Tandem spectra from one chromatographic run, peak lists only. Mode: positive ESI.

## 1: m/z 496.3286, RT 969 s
x:86.099; ab:0.070
x:104.107; ab:0.719
x:105.114; ab:0.064
x:106.111; ab:0.030
x:184.073; ab:1.000
x:185.072; ab:0.060
x:258.107; ab:0.051
x:313.268; ab:0.052
x:478.323; ab:0.049

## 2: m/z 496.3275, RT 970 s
x:86.098; ab:0.035
x:104.108; ab:0.746
x:105.112; ab:0.026
x:184.074; ab:1.000
x:185.084; ab:0.033
x:313.271; ab:0.033
x:478.323; ab:0.056
x:479.333; ab:0.042

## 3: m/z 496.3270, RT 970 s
x:86.097; ab:0.063
x:104.108; ab:0.726
x:105.111; ab:0.058
x:124.999; ab:0.036
x:157.108; ab:0.033
x:184.075; ab:1.000
x:185.083; ab:0.052
x:258.105; ab:0.063
x:313.274; ab:0.037
x:478.326; ab:0.111
x:479.329; ab:0.041

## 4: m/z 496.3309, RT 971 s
x:86.095; ab:0.077
x:104.108; ab:0.685
x:105.113; ab:0.058
x:184.072; ab:1.000
x:185.077; ab:0.091
x:258.110; ab:0.026
x:313.269; ab:0.042
x:478.328; ab:0.057

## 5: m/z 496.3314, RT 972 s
x:86.097; ab:0.068
x:104.107; ab:0.639
x:105.108; ab:0.050
x:105.133; ab:0.025
x:184.073; ab:1.000
x:184.172; ab:0.024
x:185.077; ab:0.034
x:258.110; ab:0.025
x:259.198; ab:0.020
x:313.272; ab:0.038
x:478.325; ab:0.077
x:479.297; ab:0.027

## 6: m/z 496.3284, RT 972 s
x:86.095; ab:0.031
x:104.108; ab:0.581
x:105.110; ab:0.056
x:124.997; ab:0.020
x:184.072; ab:1.000
x:185.077; ab:0.083
x:186.079; ab:0.025
x:258.113; ab:0.058
x:478.319; ab:0.047
x:479.300; ab:0.023

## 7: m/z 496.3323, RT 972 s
x:86.096; ab:0.095
x:104.108; ab:0.666
x:105.112; ab:0.062
x:184.072; ab:1.000
x:185.076; ab:0.050
x:186.075; ab:0.028
x:258.105; ab:0.048
x:313.269; ab:0.042
x:478.337; ab:0.063
x:479.305; ab:0.024

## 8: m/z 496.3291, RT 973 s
x:69.048; ab:0.031
x:86.100; ab:0.082
x:104.107; ab:1.000
x:105.110; ab:0.076
x:125.001; ab:0.025
x:184.073; ab:0.896
x:185.079; ab:0.053
x:186.084; ab:0.025
x:258.103; ab:0.031
x:313.259; ab:0.036
x:478.322; ab:0.082
x:479.328; ab:0.029

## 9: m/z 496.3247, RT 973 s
x:58.077; ab:0.024
x:86.095; ab:0.107
x:104.107; ab:0.937
x:105.110; ab:0.038
x:184.075; ab:1.000
x:185.078; ab:0.043
x:313.272; ab:0.057
x:374.967; ab:0.026
x:478.324; ab:0.077

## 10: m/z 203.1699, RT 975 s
x:69.070; ab:0.158
x:79.054; ab:0.199
x:81.070; ab:0.454
x:91.055; ab:0.479
x:93.071; ab:0.410
x:95.087; ab:0.218
x:105.070; ab:1.000
x:107.085; ab:0.399
x:109.102; ab:0.140
x:119.086; ab:0.641
x:121.103; ab:0.241
x:133.100; ab:0.255
x:145.101; ab:0.209
x:147.118; ab:0.448

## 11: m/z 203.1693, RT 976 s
x:69.070; ab:0.154
x:79.054; ab:0.272
x:81.071; ab:0.481
x:91.054; ab:0.373
x:93.070; ab:0.380
x:95.086; ab:0.226
x:105.071; ab:1.000
x:107.086; ab:0.238
x:109.101; ab:0.190
x:119.085; ab:0.651
x:121.102; ab:0.194
x:133.102; ab:0.200
x:145.101; ab:0.215
x:147.117; ab:0.299

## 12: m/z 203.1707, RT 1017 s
x:67.054; ab:0.070
x:69.070; ab:0.081
x:77.039; ab:0.059
x:79.054; ab:0.224
x:81.070; ab:0.530
x:91.055; ab:0.137
x:93.070; ab:0.766
x:95.086; ab:0.187
x:105.070; ab:0.155
x:107.086; ab:0.208
x:109.101; ab:0.083
x:119.085; ab:0.065
x:121.102; ab:1.000
x:149.135; ab:0.065

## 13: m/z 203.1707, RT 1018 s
x:67.054; ab:0.103
x:69.070; ab:0.113
x:77.038; ab:0.072
x:79.055; ab:0.208
x:81.070; ab:0.577
x:91.055; ab:0.170
x:93.070; ab:0.826
x:95.086; ab:0.174
x:105.070; ab:0.182
x:107.085; ab:0.272
x:109.103; ab:0.122
x:119.086; ab:0.073
x:121.102; ab:1.000
x:147.116; ab:0.077

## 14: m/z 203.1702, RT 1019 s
x:67.053; ab:0.120
x:69.070; ab:0.124
x:77.038; ab:0.110
x:79.054; ab:0.302
x:81.070; ab:0.712
x:91.055; ab:0.223
x:93.071; ab:0.857
x:95.086; ab:0.276
x:105.070; ab:0.312
x:107.086; ab:0.329
x:109.101; ab:0.171
x:119.085; ab:0.200
x:121.102; ab:1.000
x:147.117; ab:0.133

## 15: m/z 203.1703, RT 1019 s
x:67.054; ab:0.190
x:69.070; ab:0.164
x:79.054; ab:0.270
x:81.070; ab:0.633
x:91.055; ab:0.302
x:93.071; ab:0.866
x:95.086; ab:0.504
x:105.070; ab:0.538
x:107.086; ab:0.416
x:109.101; ab:0.319
x:119.086; ab:0.307
x:121.101; ab:1.000
x:133.102; ab:0.137
x:147.117; ab:0.276

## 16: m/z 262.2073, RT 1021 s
x:69.071; ab:0.079
x:81.070; ab:0.177
x:93.070; ab:0.230
x:95.087; ab:0.377
x:105.069; ab:0.228
x:107.085; ab:0.271
x:109.102; ab:0.374
x:119.088; ab:0.141
x:121.099; ab:0.253
x:133.102; ab:0.306
x:147.117; ab:0.500
x:161.130; ab:0.181
x:175.150; ab:0.110
x:203.179; ab:1.000

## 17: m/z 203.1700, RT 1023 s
x:67.054; ab:0.372
x:79.054; ab:0.327
x:81.070; ab:0.633
x:91.055; ab:0.491
x:93.071; ab:0.588
x:95.086; ab:0.841
x:105.070; ab:1.000
x:107.086; ab:0.469
x:109.102; ab:0.435
x:119.086; ab:0.689
x:121.101; ab:0.598
x:133.102; ab:0.363
x:147.117; ab:0.521
x:161.133; ab:0.229

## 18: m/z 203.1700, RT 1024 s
x:67.054; ab:0.366
x:79.054; ab:0.283
x:81.070; ab:0.574
x:91.055; ab:0.438
x:93.070; ab:0.700
x:95.086; ab:0.779
x:105.071; ab:1.000
x:107.086; ab:0.474
x:109.101; ab:0.461
x:119.086; ab:0.678
x:121.101; ab:0.551
x:133.101; ab:0.375
x:147.117; ab:0.594
x:161.132; ab:0.297

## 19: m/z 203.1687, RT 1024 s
x:67.054; ab:0.309
x:79.054; ab:0.293
x:81.070; ab:0.637
x:91.055; ab:0.493
x:93.070; ab:0.691
x:95.086; ab:0.766
x:105.070; ab:1.000
x:107.086; ab:0.491
x:109.101; ab:0.432
x:119.086; ab:0.705
x:121.101; ab:0.557
x:133.101; ab:0.326
x:147.117; ab:0.633
x:161.133; ab:0.251

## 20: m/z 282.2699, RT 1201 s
x:67.053; ab:0.276
x:69.070; ab:1.000
x:71.085; ab:0.262
x:81.070; ab:0.496
x:83.086; ab:0.758
x:86.060; ab:0.310
x:93.070; ab:0.262
x:95.086; ab:0.552
x:97.101; ab:0.741
x:100.076; ab:0.317
x:111.079; ab:0.346
x:114.091; ab:0.348
x:121.101; ab:0.326
x:135.115; ab:0.281

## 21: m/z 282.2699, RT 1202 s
x:69.070; ab:1.000
x:71.085; ab:0.357
x:81.070; ab:0.352
x:83.085; ab:0.789
x:86.060; ab:0.193
x:93.072; ab:0.180
x:95.086; ab:0.285
x:97.066; ab:0.248
x:97.103; ab:0.534
x:100.075; ab:0.324
x:109.101; ab:0.192
x:114.090; ab:0.315
x:121.102; ab:0.178
x:135.116; ab:0.188

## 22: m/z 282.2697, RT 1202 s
x:69.070; ab:1.000
x:71.085; ab:0.313
x:79.053; ab:0.239
x:81.070; ab:0.439
x:83.086; ab:0.919
x:95.087; ab:0.306
x:97.064; ab:0.273
x:97.100; ab:0.808
x:100.075; ab:0.463
x:107.085; ab:0.280
x:111.116; ab:0.373
x:114.092; ab:0.332
x:121.100; ab:0.243
x:135.117; ab:0.256

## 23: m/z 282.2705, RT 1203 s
x:69.069; ab:1.000
x:71.084; ab:0.301
x:81.071; ab:0.260
x:83.085; ab:0.851
x:86.060; ab:0.190
x:95.085; ab:0.245
x:97.066; ab:0.228
x:97.101; ab:0.807
x:100.076; ab:0.412
x:107.085; ab:0.198
x:109.101; ab:0.181
x:111.116; ab:0.267
x:114.093; ab:0.236
x:135.117; ab:0.197

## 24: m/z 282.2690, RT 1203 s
x:69.070; ab:1.000
x:71.085; ab:0.364
x:81.068; ab:0.303
x:83.085; ab:0.960
x:93.070; ab:0.258
x:95.087; ab:0.344
x:97.065; ab:0.347
x:97.102; ab:0.733
x:100.076; ab:0.295
x:111.081; ab:0.217
x:111.118; ab:0.215
x:114.092; ab:0.227
x:121.101; ab:0.237
x:135.117; ab:0.200

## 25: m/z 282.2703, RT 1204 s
x:69.070; ab:1.000
x:71.085; ab:0.259
x:81.069; ab:0.363
x:83.086; ab:0.976
x:85.100; ab:0.221
x:93.070; ab:0.310
x:95.086; ab:0.329
x:97.065; ab:0.222
x:97.102; ab:0.717
x:100.076; ab:0.455
x:107.086; ab:0.296
x:111.081; ab:0.267
x:114.092; ab:0.398
x:121.102; ab:0.293

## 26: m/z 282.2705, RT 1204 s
x:69.070; ab:0.630
x:71.085; ab:0.259
x:79.055; ab:0.217
x:81.070; ab:0.354
x:83.085; ab:1.000
x:86.060; ab:0.218
x:93.069; ab:0.325
x:95.086; ab:0.263
x:97.101; ab:0.653
x:100.076; ab:0.360
x:111.082; ab:0.262
x:111.116; ab:0.277
x:114.091; ab:0.339
x:121.100; ab:0.215

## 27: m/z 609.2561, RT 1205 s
x:273.220; ab:0.862
x:563.391; ab:0.845
x:591.253; ab:1.000

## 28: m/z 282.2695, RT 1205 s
x:69.070; ab:1.000
x:71.085; ab:0.334
x:81.069; ab:0.335
x:83.085; ab:0.981
x:95.084; ab:0.464
x:97.067; ab:0.219
x:97.101; ab:0.655
x:100.076; ab:0.290
x:107.085; ab:0.209
x:109.100; ab:0.284
x:111.081; ab:0.217
x:111.115; ab:0.232
x:114.090; ab:0.234
x:135.118; ab:0.176

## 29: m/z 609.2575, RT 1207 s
x:147.116; ab:0.800
x:209.111; ab:0.733
x:335.265; ab:0.907
x:583.430; ab:0.840
x:591.268; ab:0.907
x:591.333; ab:1.000
x:592.260; ab:0.693

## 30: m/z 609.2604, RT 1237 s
x:195.124; ab:0.310
x:591.257; ab:1.000
x:591.335; ab:0.678
x:592.263; ab:0.545

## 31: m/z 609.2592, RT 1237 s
x:395.276; ab:0.229
x:531.245; ab:0.212
x:559.264; ab:0.288
x:591.263; ab:1.000
x:592.270; ab:0.280
x:592.357; ab:0.208

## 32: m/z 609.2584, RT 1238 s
x:161.130; ab:0.152
x:531.234; ab:0.218
x:559.239; ab:0.163
x:561.368; ab:0.088
x:591.257; ab:1.000
x:592.269; ab:0.321
x:593.262; ab:0.096

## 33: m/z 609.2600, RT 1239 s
x:204.240; ab:0.086
x:531.243; ab:0.129
x:532.275; ab:0.065
x:550.251; ab:0.069
x:559.234; ab:0.132
x:559.311; ab:0.101
x:560.225; ab:0.073
x:591.259; ab:1.000
x:591.352; ab:0.239
x:592.267; ab:0.372
x:593.271; ab:0.121

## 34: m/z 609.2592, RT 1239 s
x:163.105; ab:0.046
x:356.813; ab:0.043
x:521.280; ab:0.042
x:522.297; ab:0.041
x:524.129; ab:0.053
x:531.255; ab:0.165
x:532.218; ab:0.049
x:549.246; ab:0.083
x:559.237; ab:0.123
x:560.209; ab:0.045
x:591.253; ab:1.000
x:592.270; ab:0.344
x:592.584; ab:0.046
x:593.276; ab:0.074

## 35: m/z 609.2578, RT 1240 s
x:476.212; ab:0.044
x:513.248; ab:0.046
x:531.243; ab:0.139
x:559.222; ab:0.093
x:559.282; ab:0.082
x:560.243; ab:0.057
x:591.257; ab:1.000
x:591.492; ab:0.056
x:592.260; ab:0.517
x:592.417; ab:0.062
x:593.257; ab:0.049

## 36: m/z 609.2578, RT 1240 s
x:531.243; ab:0.158
x:532.230; ab:0.103
x:549.254; ab:0.075
x:559.234; ab:0.112
x:560.234; ab:0.052
x:577.234; ab:0.053
x:591.260; ab:1.000
x:591.508; ab:0.051
x:592.269; ab:0.354
x:593.269; ab:0.100

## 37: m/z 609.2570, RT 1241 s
x:531.237; ab:0.108
x:531.288; ab:0.090
x:532.240; ab:0.050
x:549.244; ab:0.064
x:549.295; ab:0.064
x:550.259; ab:0.063
x:559.242; ab:0.083
x:591.262; ab:1.000
x:592.260; ab:0.412
x:593.273; ab:0.102

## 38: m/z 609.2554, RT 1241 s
x:531.242; ab:0.111
x:531.293; ab:0.111
x:532.264; ab:0.049
x:550.254; ab:0.049
x:559.242; ab:0.100
x:560.230; ab:0.100
x:577.226; ab:0.064
x:591.257; ab:1.000
x:592.263; ab:0.385
x:593.279; ab:0.098

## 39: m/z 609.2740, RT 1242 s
x:117.064; ab:0.007
x:177.126; ab:0.007
x:291.147; ab:0.006
x:521.227; ab:0.006
x:528.885; ab:0.006
x:531.236; ab:0.021
x:532.254; ab:0.008
x:559.226; ab:0.007
x:559.352; ab:0.007
x:591.260; ab:0.124
x:592.265; ab:0.039
x:593.243; ab:0.009
x:593.295; ab:0.008
x:609.270; ab:1.000

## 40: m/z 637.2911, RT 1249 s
x:135.117; ab:0.073
x:393.083; ab:0.093
x:492.856; ab:0.083
x:525.171; ab:0.165
x:526.184; ab:0.080
x:541.427; ab:0.073
x:581.250; ab:1.000
x:582.241; ab:0.506
x:583.292; ab:0.070

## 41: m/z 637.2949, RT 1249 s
x:153.012; ab:0.049
x:185.069; ab:0.055
x:393.095; ab:0.075
x:525.173; ab:0.147
x:580.648; ab:0.046
x:581.239; ab:1.000
x:582.241; ab:0.424
x:583.226; ab:0.086

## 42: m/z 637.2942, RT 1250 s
x:57.074; ab:0.033
x:335.254; ab:0.034
x:337.030; ab:0.050
x:393.086; ab:0.054
x:525.174; ab:0.128
x:526.181; ab:0.033
x:581.245; ab:1.000
x:582.241; ab:0.357
x:583.242; ab:0.087

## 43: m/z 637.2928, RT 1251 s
x:190.168; ab:0.027
x:219.156; ab:0.027
x:337.020; ab:0.040
x:393.091; ab:0.048
x:525.170; ab:0.094
x:526.189; ab:0.025
x:581.243; ab:1.000
x:582.255; ab:0.273
x:583.255; ab:0.047

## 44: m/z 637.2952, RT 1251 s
x:175.118; ab:0.026
x:393.080; ab:0.064
x:393.149; ab:0.031
x:447.327; ab:0.028
x:485.511; ab:0.030
x:525.192; ab:0.092
x:526.178; ab:0.027
x:581.244; ab:0.823
x:581.479; ab:0.025
x:582.241; ab:0.211
x:583.252; ab:0.060
x:637.303; ab:1.000

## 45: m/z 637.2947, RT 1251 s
x:87.068; ab:0.049
x:204.172; ab:0.041
x:337.038; ab:0.072
x:393.083; ab:0.089
x:525.173; ab:0.144
x:526.182; ab:0.046
x:581.245; ab:1.000
x:582.250; ab:0.352
x:583.221; ab:0.046

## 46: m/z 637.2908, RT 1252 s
x:251.159; ab:0.033
x:393.090; ab:0.055
x:525.129; ab:0.035
x:525.193; ab:0.072
x:526.173; ab:0.040
x:581.246; ab:1.000
x:582.248; ab:0.246
x:583.217; ab:0.045
x:583.374; ab:0.035

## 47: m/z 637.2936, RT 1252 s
x:393.086; ab:0.046
x:471.126; ab:0.043
x:525.188; ab:0.054
x:581.242; ab:0.639
x:581.434; ab:0.040
x:582.250; ab:0.219
x:583.243; ab:0.064
x:637.303; ab:1.000

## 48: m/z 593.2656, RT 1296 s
x:216.053; ab:0.034
x:341.251; ab:0.033
x:384.027; ab:0.038
x:533.263; ab:0.049
x:593.272; ab:1.000

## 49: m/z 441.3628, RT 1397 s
x:107.086; ab:0.827
x:135.113; ab:0.815
x:139.114; ab:1.000
x:189.159; ab:0.679
x:191.148; ab:0.605
x:205.178; ab:0.840
x:219.203; ab:0.618
x:233.190; ab:0.975
x:283.295; ab:0.605

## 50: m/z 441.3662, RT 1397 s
x:95.088; ab:0.082
x:107.084; ab:0.032
x:133.103; ab:0.035
x:203.179; ab:0.032
x:231.179; ab:0.030
x:233.192; ab:0.057
x:287.235; ab:0.030
x:423.346; ab:0.046
x:441.373; ab:1.000

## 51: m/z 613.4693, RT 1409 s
x:109.102; ab:0.710
x:165.155; ab:0.497
x:189.165; ab:0.489
x:247.204; ab:0.565
x:259.203; ab:0.657
x:261.218; ab:0.573
x:267.193; ab:0.542
x:333.246; ab:0.657
x:335.262; ab:1.000
x:338.268; ab:0.420
x:489.502; ab:0.405
x:543.402; ab:0.527
x:595.445; ab:0.550
x:596.519; ab:0.603

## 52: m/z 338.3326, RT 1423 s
x:69.070; ab:0.548
x:71.085; ab:0.274
x:81.068; ab:0.298
x:83.086; ab:1.000
x:85.099; ab:0.280
x:86.059; ab:0.214
x:95.085; ab:0.312
x:97.101; ab:0.638
x:100.076; ab:0.292
x:109.103; ab:0.285
x:111.118; ab:0.315
x:114.095; ab:0.251
x:121.102; ab:0.328
x:128.105; ab:0.256

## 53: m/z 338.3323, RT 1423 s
x:69.071; ab:0.751
x:71.085; ab:0.497
x:81.070; ab:0.725
x:83.085; ab:1.000
x:85.100; ab:0.416
x:95.084; ab:0.370
x:97.065; ab:0.316
x:97.101; ab:0.887
x:100.076; ab:0.329
x:109.100; ab:0.336
x:111.118; ab:0.335
x:114.092; ab:0.584
x:121.104; ab:0.407
x:135.118; ab:0.513

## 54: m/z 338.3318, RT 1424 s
x:69.070; ab:0.857
x:71.085; ab:0.418
x:81.071; ab:0.405
x:83.085; ab:1.000
x:85.101; ab:0.301
x:95.087; ab:0.448
x:97.102; ab:0.962
x:100.075; ab:0.291
x:109.100; ab:0.326
x:111.081; ab:0.359
x:111.116; ab:0.640
x:114.091; ab:0.533
x:121.102; ab:0.311
x:135.117; ab:0.302

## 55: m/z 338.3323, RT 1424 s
x:69.070; ab:0.625
x:71.087; ab:0.348
x:81.071; ab:0.413
x:83.085; ab:1.000
x:95.086; ab:0.350
x:97.066; ab:0.273
x:97.101; ab:0.771
x:100.077; ab:0.324
x:111.078; ab:0.277
x:111.117; ab:0.358
x:114.092; ab:0.315
x:121.101; ab:0.304
x:128.107; ab:0.239
x:135.117; ab:0.309

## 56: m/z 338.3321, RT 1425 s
x:69.069; ab:1.000
x:71.086; ab:0.483
x:81.070; ab:0.345
x:83.085; ab:0.988
x:95.087; ab:0.473
x:97.064; ab:0.273
x:97.101; ab:0.790
x:100.076; ab:0.436
x:111.080; ab:0.369
x:111.116; ab:0.431
x:114.091; ab:0.417
x:121.100; ab:0.332
x:128.109; ab:0.253
x:135.117; ab:0.424

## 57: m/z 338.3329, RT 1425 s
x:69.070; ab:0.632
x:71.086; ab:0.342
x:81.070; ab:0.405
x:83.086; ab:1.000
x:85.100; ab:0.256
x:95.086; ab:0.396
x:97.065; ab:0.308
x:97.101; ab:0.765
x:100.076; ab:0.297
x:111.081; ab:0.231
x:111.117; ab:0.388
x:114.093; ab:0.337
x:121.102; ab:0.278
x:128.108; ab:0.230

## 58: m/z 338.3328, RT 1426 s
x:69.070; ab:0.747
x:71.086; ab:0.421
x:81.069; ab:0.747
x:83.086; ab:1.000
x:85.100; ab:0.503
x:95.084; ab:0.401
x:97.063; ab:0.295
x:97.101; ab:0.979
x:100.075; ab:0.283
x:111.081; ab:0.243
x:111.119; ab:0.390
x:114.092; ab:0.565
x:135.116; ab:0.313
x:149.134; ab:0.287

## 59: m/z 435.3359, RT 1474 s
x:107.084; ab:0.183
x:133.110; ab:0.080
x:134.105; ab:0.050
x:135.116; ab:0.083
x:151.109; ab:0.070
x:161.097; ab:0.413
x:162.096; ab:0.047
x:179.107; ab:1.000
x:180.120; ab:0.106

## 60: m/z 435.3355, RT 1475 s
x:93.071; ab:0.071
x:107.087; ab:0.106
x:121.064; ab:0.060
x:133.095; ab:0.073
x:135.114; ab:0.187
x:137.101; ab:0.056
x:159.131; ab:0.049
x:161.098; ab:0.203
x:179.106; ab:1.000
x:180.108; ab:0.149
x:197.120; ab:0.050
x:376.223; ab:0.054
x:376.270; ab:0.081

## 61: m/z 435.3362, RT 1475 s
x:83.054; ab:0.056
x:91.055; ab:0.051
x:93.069; ab:0.080
x:107.085; ab:0.059
x:133.103; ab:0.140
x:134.101; ab:0.075
x:135.114; ab:0.105
x:137.095; ab:0.073
x:151.106; ab:0.058
x:161.095; ab:0.201
x:162.098; ab:0.075
x:179.107; ab:1.000
x:180.108; ab:0.120
x:376.252; ab:0.050

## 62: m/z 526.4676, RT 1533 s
x:81.070; ab:0.128
x:91.053; ab:0.140
x:97.099; ab:0.132
x:109.101; ab:0.158
x:123.116; ab:0.144
x:133.103; ab:0.421
x:151.111; ab:1.000
x:152.120; ab:0.106
x:169.121; ab:0.375
x:187.132; ab:0.327
x:187.190; ab:0.080
x:188.136; ab:0.073
x:323.331; ab:0.159
x:509.471; ab:0.138

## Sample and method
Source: Eremophila praecox
Acquired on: micrOTOF-Q II
Preparation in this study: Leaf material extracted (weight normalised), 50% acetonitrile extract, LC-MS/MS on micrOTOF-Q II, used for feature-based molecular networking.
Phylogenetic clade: h3
Setting: eremean
Material: leaf extract
Study: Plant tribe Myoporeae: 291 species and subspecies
